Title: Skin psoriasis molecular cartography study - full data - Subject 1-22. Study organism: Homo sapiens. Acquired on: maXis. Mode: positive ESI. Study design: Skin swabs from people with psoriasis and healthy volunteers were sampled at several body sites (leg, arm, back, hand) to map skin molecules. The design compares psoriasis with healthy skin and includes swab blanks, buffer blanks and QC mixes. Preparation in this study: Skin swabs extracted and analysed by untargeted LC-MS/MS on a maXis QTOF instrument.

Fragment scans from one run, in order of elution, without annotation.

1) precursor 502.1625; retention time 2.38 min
103.039	21
137.061	23
139.042	25
159.076	27
163.001	20
167.069	26
181.057	22
182.061	20
193.040	21
199.102	25
210.091	22
217.017	24
229.070	27
239.113	21
272.190	21
281.134	20
309.107	22
398.034	20
471.124	26
499.197	22
499.253	20
502.161	100

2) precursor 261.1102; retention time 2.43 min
81.073	81
135.082	58
137.005	49
149.098	49
153.120	95
158.034	74
158.079	56
171.047	58
176.065	64
182.077	86
189.116	63
208.892	56
209.119	62
209.157	95
223.957	52
224.141	75
225.109	54
225.172	65
227.124	63
242.144	51
243.124	100
244.118	78

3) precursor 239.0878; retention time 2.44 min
95.046	41
99.076	40
103.074	41
116.042	41
130.082	15
138.143	8
163.076	100
187.144	27
188.084	38
195.125	34
203.111	21
211.130	31
221.116	41
223.154	43
239.090	92

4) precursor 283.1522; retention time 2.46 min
99.040	10
135.067	9
151.117	13
163.082	10
177.003	10
205.045	10
219.187	11
219.222	9
225.008	12
225.118	10
225.151	11
229.118	9
242.116	16
243.128	10
248.132	9
249.113	15
249.149	9
251.085	10
265.147	14
265.246	10
276.752	9
283.150	100

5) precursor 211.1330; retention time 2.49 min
95.015	40
99.043	47
125.988	61
148.945	19
149.060	100
150.063	62
151.107	48
152.918	61
153.090	52
165.130	47
169.080	58
169.130	61
170.053	43
171.068	59
181.046	54
182.085	59
188.075	80
198.141	41
203.068	37

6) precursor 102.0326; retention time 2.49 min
79.019	97
88.019	100
97.029	96

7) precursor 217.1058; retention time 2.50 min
85.985	68
95.050	46
101.063	44
109.097	41
111.043	35
129.061	29
129.084	11
132.050	48
152.081	54
155.070	36
159.103	48
164.064	55
172.045	37
173.079	100
180.068	63
181.083	33
183.111	49
186.992	45
199.102	64
204.058	52
213.096	70
217.103	87

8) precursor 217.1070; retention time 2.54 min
98.064	27
101.063	38
111.049	35
121.059	20
124.955	29
139.079	23
141.968	34
157.071	29
157.124	38
165.115	30
166.099	34
169.085	26
173.082	100
177.095	29
181.084	26
183.101	32
199.038	26
199.099	19
200.066	7
200.101	25
215.018	28
217.105	52

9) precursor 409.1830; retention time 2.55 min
106.027	40
163.151	42
195.125	40
200.071	44
210.074	27
224.141	45
249.019	27
249.079	33
250.119	33
255.098	25
268.087	34
272.135	44
278.167	80
280.102	42
296.119	32
298.051	35
304.174	27
350.950	29
354.164	39
380.964	31
406.747	25
409.188	100

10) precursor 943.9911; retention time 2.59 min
201.017	31
274.985	50
339.980	41
369.122	39
447.083	38
483.175	33
485.233	50
507.496	38
533.128	40
551.656	44
552.071	38
563.169	36
587.240	42
606.222	35
618.981	47
674.214	35
767.275	40
771.969	36
773.389	35
864.993	33
927.225	38
943.995	100

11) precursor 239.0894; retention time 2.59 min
89.061	48
101.057	36
103.075	46
109.103	45
117.093	100
121.041	26
127.039	43
131.149	13
133.099	29
139.072	64
139.126	39
145.100	35
152.808	14
205.116	8
216.028	39
220.106	34
223.109	40
228.913	9
234.052	47
239.092	93

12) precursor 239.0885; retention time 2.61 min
97.066	42
123.051	33
141.089	24
153.090	36
154.069	34
163.075	41
169.067	33
179.128	33
181.086	39
195.122	24
203.088	23
205.116	31
208.128	28
212.087	10
220.147	29
221.110	38
223.145	38
229.070	37
239.086	100

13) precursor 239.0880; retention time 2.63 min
81.066	19
99.116	20
115.044	24
119.085	25
163.072	18
165.081	25
177.108	18
179.045	9
186.107	32
202.129	27
206.065	29
220.126	26
221.074	23
221.154	12
229.094	31
237.164	24
239.092	100

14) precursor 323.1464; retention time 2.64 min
95.089	52
114.093	57
143.105	40
151.100	34
161.030	46
166.069	30
171.117	46
173.003	100
176.118	32
196.106	35
226.137	48
227.124	45
232.067	34
252.084	51
261.140	37
262.028	46
262.930	48
279.125	30
287.141	54
303.065	35
304.146	34
321.090	50

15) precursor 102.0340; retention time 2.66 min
97.029	59
100.032	100

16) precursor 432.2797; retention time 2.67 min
89.033	30
89.058	30
126.115	30
133.053	32
141.058	37
153.093	34
165.097	37
191.028	31
193.097	27
195.125	33
205.130	29
235.166	27
258.082	37
343.154	29
347.154	40
356.224	29
359.096	35
371.226	28
376.075	27
395.187	33
415.254	70
432.286	100

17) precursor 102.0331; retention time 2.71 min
79.015	42
88.023	100
97.031	57

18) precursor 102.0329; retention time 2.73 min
79.022	47
88.022	58
91.027	53
97.027	100

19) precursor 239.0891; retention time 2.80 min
95.087	27
97.100	27
105.032	27
133.087	30
147.083	30
153.087	31
155.074	38
159.121	44
160.083	29
165.094	31
169.051	33
170.055	38
175.983	31
177.056	37
192.098	41
199.097	29
203.131	40
220.104	66
221.086	33
223.135	27
224.105	28
239.091	100

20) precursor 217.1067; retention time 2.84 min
101.055	18
108.092	19
112.046	5
129.057	49
136.087	22
137.061	10
137.091	10
140.824	20
141.086	16
147.063	13
155.068	17
173.083	39
174.080	8
175.075	13
177.972	14
183.106	19
189.096	10
193.039	13
199.096	12
200.105	18
201.107	23
217.104	100

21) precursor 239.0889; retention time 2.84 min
105.036	9
120.076	9
123.055	9
133.085	10
140.042	9
142.075	11
161.063	11
163.076	10
166.087	9
168.852	8
169.046	22
179.114	12
185.968	9
192.099	8
193.109	11
195.125	11
205.153	11
215.080	11
216.070	12
220.091	12
223.101	8
239.090	100

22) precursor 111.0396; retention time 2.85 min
99.011	97
100.015	100
102.033	62

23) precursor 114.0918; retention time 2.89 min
113.961	21
114.091	100

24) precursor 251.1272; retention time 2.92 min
135.111	28
163.120	36
173.964	3
175.109	30
178.054	22
179.077	22
189.129	22
191.103	27
208.096	17
215.132	25
233.016	19
233.147	19
234.116	23
235.127	20
235.179	8
238.114	18
249.110	36
251.126	100

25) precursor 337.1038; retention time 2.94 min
81.943	41
99.057	43
101.063	35
137.059	43
149.095	41
163.070	33
167.064	34
196.123	45
197.068	43
207.100	42
272.053	35
291.135	38
291.365	47
301.172	52
302.197	36
310.058	34
314.119	41
319.144	44
321.172	37
327.092	39
335.184	73
337.107	100

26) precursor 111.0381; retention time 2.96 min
76.963	36
88.528	37
88.621	14
89.450	13
89.714	20
92.957	16
98.511	100
99.762	21
107.518	34
108.540	57
109.161	8

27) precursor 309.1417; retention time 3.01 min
99.076	18
105.032	23
123.082	19
134.963	20
137.059	22
139.051	26
147.054	26
161.101	18
175.117	24
183.122	25
184.113	32
192.126	28
201.099	20
215.132	23
220.064	23
249.101	18
263.094	26
269.296	20
291.134	23
307.111	18
307.148	25
309.143	100

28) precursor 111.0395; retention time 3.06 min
79.019	100
90.527	47
98.513	43
99.015	39

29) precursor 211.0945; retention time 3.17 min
80.113	10
85.062	10
105.034	18
109.100	9
111.003	10
125.988	11
149.060	19
166.061	9
175.791	4
177.050	9
178.054	8
179.069	10
193.109	7
193.153	9
194.088	12
195.100	10
195.119	8
211.094	100

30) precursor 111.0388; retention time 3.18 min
87.002	36
87.500	32
90.525	31
96.505	33
98.510	100
99.012	40
99.520	34
105.148	3

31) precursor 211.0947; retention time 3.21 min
96.099	9
99.041	10
105.028	7
107.047	6
107.900	12
109.028	12
109.103	7
123.115	9
133.101	13
135.118	12
141.089	8
149.056	16
149.137	8
167.108	11
170.092	11
174.134	11
175.117	12
175.135	9
177.090	7
193.131	6
195.129	11
211.094	100

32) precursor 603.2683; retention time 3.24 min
166.074	35
167.075	37
168.127	28
197.090	35
207.097	30
227.058	54
255.053	36
263.082	35
269.083	29
283.011	31
297.170	41
324.111	40
333.167	33
355.092	26
364.967	29
365.164	27
415.160	100
415.238	32
416.166	50
425.124	31
433.173	42
509.675	31

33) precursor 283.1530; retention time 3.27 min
99.043	65
107.051	55
110.071	76
117.065	67
137.054	72
139.074	77
147.099	83
151.114	58
155.146	70
170.154	60
178.078	63
183.101	100
207.105	58
223.095	70
229.148	84
236.103	89
237.042	87
241.059	67
250.146	70
259.911	60
265.152	59
266.150	71

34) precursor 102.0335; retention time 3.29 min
84.965	35
88.024	100
90.017	30
97.025	22

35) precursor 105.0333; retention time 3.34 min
77.043	36
105.033	100

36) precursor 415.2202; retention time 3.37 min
113.062	17
125.061	16
133.090	18
163.037	16
177.116	15
183.152	14
193.045	18
200.102	16
209.113	13
227.079	17
229.124	14
233.077	100
234.084	31
235.078	17
245.126	15
317.127	14
351.195	14
380.281	15
381.188	15
382.222	13
383.212	14
399.105	17

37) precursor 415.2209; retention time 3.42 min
143.119	21
167.070	23
172.063	21
173.149	25
205.156	22
220.126	31
221.089	24
231.789	26
233.080	100
234.082	25
235.127	24
255.115	21
311.092	23
311.172	23
337.163	21
341.244	29
369.153	29
395.143	21
396.235	22
397.193	23
399.168	34
399.216	26

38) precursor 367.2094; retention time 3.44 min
127.077	9
137.112	9
147.118	11
179.066	9
183.108	9
199.127	9
209.144	9
245.182	9
255.098	9
266.144	10
309.164	23
310.121	9
310.167	9
312.144	8
323.109	11
335.144	9
348.135	9
351.180	8
365.142	10
365.189	19
365.655	10
367.209	100

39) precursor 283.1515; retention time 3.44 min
97.047	47
99.043	55
99.078	60
116.966	39
123.084	45
155.069	59
167.082	38
181.126	49
189.088	42
197.113	38
217.087	42
231.144	36
241.139	38
249.109	48
249.258	34
253.130	35
265.172	45
266.095	35
272.125	48
281.141	39
281.204	39
283.147	100

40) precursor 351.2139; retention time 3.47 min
111.047	6
111.080	8
127.077	6
139.079	6
152.047	6
167.108	6
175.175	7
182.106	7
183.997	6
189.099	6
207.200	6
214.197	8
255.044	6
264.127	7
283.024	6
291.159	11
293.129	6
315.211	6
319.116	6
341.102	6
349.203	17
351.211	100

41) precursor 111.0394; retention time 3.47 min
87.001	44
96.006	47
99.012	100

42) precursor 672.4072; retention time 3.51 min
109.032	40
151.039	81
169.060	44
181.048	73
195.119	37
197.090	47
205.110	37
313.088	100
323.074	41
345.164	35
441.155	41
456.778	37
531.619	39
547.294	38
598.654	36
606.428	44
641.885	45
663.891	67
664.888	38
666.384	42
666.843	68
666.877	50

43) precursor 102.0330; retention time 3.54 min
85.029	22
88.022	100
91.025	28
97.031	42

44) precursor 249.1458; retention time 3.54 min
85.066	32
135.085	80
153.093	75
160.990	37
192.082	43
205.125	34
213.125	75
214.151	27
231.211	25
232.073	48
249.142	100

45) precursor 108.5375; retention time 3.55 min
89.505	25
95.977	34
96.405	14
97.513	39
98.013	29
98.513	100
98.833	4

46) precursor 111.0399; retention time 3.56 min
79.015	100
88.021	80
96.010	62
96.031	19
97.033	100
99.013	77
99.879	49

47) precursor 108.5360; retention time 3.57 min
87.005	100
98.009	74
105.014	83

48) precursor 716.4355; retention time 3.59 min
163.075	36
166.100	39
181.050	100
223.101	47
270.040	43
276.164	39
277.079	37
343.106	71
346.754	40
363.014	40
434.658	53
511.161	41
525.303	49
526.293	45
531.239	38
531.280	40
634.628	39
677.890	40
701.434	39
707.921	47
710.392	42
716.427	71

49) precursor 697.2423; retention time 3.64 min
161.053	20
187.065	18
201.116	20
309.103	23
349.163	17
364.098	22
365.142	19
383.249	19
385.201	19
401.010	17
401.153	20
421.067	25
423.200	21
471.226	20
495.264	19
496.242	20
498.348	23
544.642	20
551.217	20
631.377	18
667.223	21
697.236	100

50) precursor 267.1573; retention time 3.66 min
107.088	29
110.067	23
116.973	20
125.095	35
127.081	26
129.050	7
147.085	41
149.985	16
152.081	39
164.150	28
181.080	5
203.083	34
205.119	28
209.087	36
209.116	32
217.108	39
223.127	31
233.028	16
235.105	35
249.154	38
251.163	34
267.154	100

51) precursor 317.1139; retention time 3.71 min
99.042	34
107.050	81
111.024	34
133.066	37
139.077	34
140.021	33
149.061	65
158.998	40
176.120	32
177.003	53
185.045	83
207.025	32
233.116	38
245.194	35
249.025	39
260.101	41
281.177	65
291.040	63
293.090	44
299.139	37
315.169	38
317.115	100

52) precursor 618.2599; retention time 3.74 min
133.103	45
138.064	38
159.990	43
167.103	42
198.085	49
211.101	44
229.985	42
231.069	38
260.072	41
275.070	45
321.126	37
331.120	43
336.142	48
387.162	39
392.182	37
393.190	42
393.300	44
408.328	43
469.286	45
547.276	43
615.238	42
618.256	100

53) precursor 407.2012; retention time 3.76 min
87.045	23
112.084	21
134.107	21
137.105	22
145.163	26
160.095	21
169.087	21
189.132	28
191.075	23
251.127	52
261.128	23
279.126	25
293.140	24
309.208	23
325.092	24
344.164	25
345.157	22
373.232	23
387.100	23
389.183	21
405.187	29
407.203	100

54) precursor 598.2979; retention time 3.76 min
86.096	7
151.085	8
166.064	9
168.063	7
177.111	8
177.138	11
184.074	100
185.072	7
185.099	9
186.082	9
191.064	7
232.061	8
265.136	9
279.085	8
283.145	8
309.110	8
327.685	9
348.170	9
372.207	8
415.260	8
578.826	10
598.299	29

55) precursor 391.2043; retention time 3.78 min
81.112	70
101.061	73
167.036	58
167.108	66
172.086	59
175.075	62
179.110	60
183.063	65
183.135	64
184.076	70
195.117	71
203.094	65
234.116	58
235.112	62
245.137	100
258.136	61
341.066	59
360.209	62
371.145	59
373.262	80
373.716	65
381.201	63

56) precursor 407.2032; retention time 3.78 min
90.060	31
109.068	22
113.092	26
123.079	27
134.064	25
144.113	22
147.044	22
161.101	25
219.172	23
223.095	28
225.083	27
227.091	24
229.145	24
234.064	21
251.128	34
286.194	26
289.181	20
291.094	22
351.169	22
370.181	22
389.254	30
407.199	100

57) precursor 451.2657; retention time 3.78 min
87.065	31
89.061	29
117.090	33
123.084	37
133.085	26
233.153	23
236.094	27
245.133	45
255.120	23
265.142	25
285.132	27
286.133	28
313.093	22
349.159	24
371.141	25
381.247	22
399.109	24
399.252	25
400.238	23
448.750	33
449.246	57
451.264	100

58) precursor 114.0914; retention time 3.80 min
95.046	26
114.091	100

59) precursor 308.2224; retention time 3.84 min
85.066	9
95.054	11
111.083	8
111.118	9
143.070	19
145.098	10
149.100	10
174.158	9
179.130	10
181.048	11
181.121	10
210.155	18
215.126	9
233.153	10
245.054	9
249.145	12
268.868	12
282.045	10
290.209	20
292.194	14
293.211	9
308.226	100

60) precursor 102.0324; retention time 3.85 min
85.029	19
88.022	100
97.029	22
100.030	55
